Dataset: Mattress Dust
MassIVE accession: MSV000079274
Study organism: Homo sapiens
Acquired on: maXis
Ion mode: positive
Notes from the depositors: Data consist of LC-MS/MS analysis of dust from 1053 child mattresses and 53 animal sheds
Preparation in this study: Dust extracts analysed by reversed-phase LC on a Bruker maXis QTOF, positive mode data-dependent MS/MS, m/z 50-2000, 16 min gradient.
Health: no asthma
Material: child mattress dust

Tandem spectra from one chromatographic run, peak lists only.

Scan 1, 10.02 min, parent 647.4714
647.164:7
647.472:999

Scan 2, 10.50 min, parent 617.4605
617.461:999

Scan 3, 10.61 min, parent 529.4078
529.407:999

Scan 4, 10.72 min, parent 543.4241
543.422:999

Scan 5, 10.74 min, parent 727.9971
117.098:310
133.084:570
144.076:999
155.098:234
166.087:496
177.111:435
188.102:640
221.136:234
232.132:468
333.184:222
377.206:499
421.236:359
507.289:232

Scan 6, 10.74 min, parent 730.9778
133.086:122
144.075:216
166.086:99
177.112:69
289.163:70
730.979:999

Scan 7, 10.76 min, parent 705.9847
133.087:934
144.077:999
166.092:710
175.098:334
177.113:425
421.238:306
479.246:297

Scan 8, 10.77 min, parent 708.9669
144.076:137
166.093:49
177.112:75
188.105:86
210.119:60
221.139:116
377.217:80
708.965:999

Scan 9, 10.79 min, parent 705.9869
133.085:999
144.075:588
146.094:360
166.091:242
177.112:869
188.103:254
221.139:262
333.186:269
377.210:273
613.338:228
657.356:218
701.393:279

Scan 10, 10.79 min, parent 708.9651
133.085:56
166.090:63
177.112:68
221.135:50
377.213:122
421.248:50
708.966:999

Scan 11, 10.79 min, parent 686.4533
133.086:71
144.075:86
177.114:49
188.104:41
221.136:34
377.214:39
686.447:999

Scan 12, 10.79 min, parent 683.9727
133.085:999
144.076:592
155.102:177
166.092:436
177.112:455
188.101:211
210.119:250
221.142:218
253.286:169
254.142:140
314.239:176
333.196:222
377.212:186
419.221:144
421.243:190
499.363:214
611.326:141

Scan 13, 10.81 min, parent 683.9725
131.068:460
133.086:900
134.089:438
144.077:999
166.089:635
175.096:286
177.110:799
178.116:415
188.102:521
210.118:299
221.137:319
333.189:377
334.192:402
375.199:470

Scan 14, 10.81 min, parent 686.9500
133.087:37
144.077:70
166.093:38
177.115:79
188.102:45
210.111:91
333.189:53
377.217:61
686.951:999

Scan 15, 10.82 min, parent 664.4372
133.086:42
144.074:33
166.089:35
177.111:50
331.166:32
333.187:40
377.215:51
507.285:43
664.435:999

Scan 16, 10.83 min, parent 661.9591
133.085:999
134.087:319
144.075:872
166.089:622
177.112:949
188.103:367
210.116:220
221.136:262
243.151:220
265.160:216
289.160:278
333.189:347
377.209:317
421.235:377
465.265:216
659.488:254

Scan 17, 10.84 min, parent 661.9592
102.067:215
133.085:962
144.077:848
166.090:541
177.113:999
188.105:664
210.116:212
221.135:337
265.169:193
289.165:313
309.193:300
333.192:464
375.202:200
377.213:370
422.245:221
465.261:256
471.334:243
513.380:217
529.369:195
613.336:235
657.357:263
659.484:221

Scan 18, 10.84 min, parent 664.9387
133.084:50
144.077:91
166.089:69
177.114:36
178.115:30
188.102:35
210.119:29
221.138:45
377.218:77
421.241:48
435.227:28
662.443:29
664.939:999

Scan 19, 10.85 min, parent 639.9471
133.087:997
134.089:295
144.076:621
166.089:876
177.112:999
188.103:542
199.094:447
221.138:290
289.162:280

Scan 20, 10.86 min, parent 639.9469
117.091:224
133.086:999
144.076:563
166.091:556
177.112:541
188.102:229
221.138:416
289.164:151
309.190:159
333.190:338
375.199:171
377.218:232
421.240:228
471.327:140
513.376:171
613.339:161

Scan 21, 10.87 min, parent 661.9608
133.085:999
144.077:814
166.090:993
177.112:983
188.103:563
210.112:543
377.222:631
421.237:413
659.464:882

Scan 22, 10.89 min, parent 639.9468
133.087:443
144.077:999
166.089:348
177.112:723
188.099:366
199.096:292
221.138:239
333.185:404
377.211:292
421.243:215
463.253:235

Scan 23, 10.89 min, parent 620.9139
133.085:64
144.076:73
166.089:30
177.112:41
188.107:60
333.183:54
334.189:45
377.216:27
378.214:33
620.911:999

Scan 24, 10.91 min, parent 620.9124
133.085:84
144.075:90
177.113:41
377.212:42
422.257:33
613.351:32
620.911:999

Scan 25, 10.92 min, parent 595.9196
133.087:814
144.075:999
155.174:311
166.087:488
177.111:971
188.101:341
221.140:349
333.190:288
377.219:439

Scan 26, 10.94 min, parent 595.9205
102.064:218
133.086:999
144.075:908
155.097:250
166.089:890
177.112:983
188.104:214
210.119:228
221.139:419
254.145:381
265.165:248
333.189:391
377.214:844
419.222:256
421.243:461
469.336:262
471.326:266
499.360:240
513.362:220
569.307:320

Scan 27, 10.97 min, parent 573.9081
111.115:155
124.084:178
133.085:807
144.077:488
166.089:263
175.100:188
177.112:999
221.137:229
289.164:228
333.185:240
377.219:191
421.242:166
471.334:147
569.318:200
570.323:250
571.415:270

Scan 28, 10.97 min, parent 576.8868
133.086:39
144.076:56
166.087:62
177.112:93
333.188:46
421.245:46
499.353:46
569.308:52
576.886:999

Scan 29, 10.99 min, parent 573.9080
133.087:967
144.075:758
166.090:544
177.112:999
221.140:258
333.192:433
377.221:352
421.244:344
525.271:320
569.314:312
571.424:526

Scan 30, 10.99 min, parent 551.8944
133.085:513
144.077:579
166.089:450
175.095:184
177.113:999
199.093:195
221.136:332
333.189:200
375.198:189
377.212:393
421.240:281
513.370:245
526.297:228

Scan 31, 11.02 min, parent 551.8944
102.064:238
117.090:246
133.086:999
144.077:639
166.088:389
177.112:771
221.137:334
333.188:409
377.213:293
421.241:330
479.253:275
525.296:285

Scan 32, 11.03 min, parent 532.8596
124.080:122
177.111:96
481.260:135
525.286:92
532.858:999

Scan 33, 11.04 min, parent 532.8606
133.085:124
166.090:57
177.112:105
188.103:62
289.161:58
375.200:65
377.214:83
421.242:89
471.336:66
532.861:999

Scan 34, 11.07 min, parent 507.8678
133.084:653
144.075:565
166.091:299
177.113:999
188.100:275
221.139:342
377.216:349
421.237:282
443.303:356
481.263:420

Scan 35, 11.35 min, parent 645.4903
643.472:13
645.491:999

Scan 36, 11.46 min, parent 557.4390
557.439:999

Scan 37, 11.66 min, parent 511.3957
511.396:999

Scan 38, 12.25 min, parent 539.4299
539.428:999
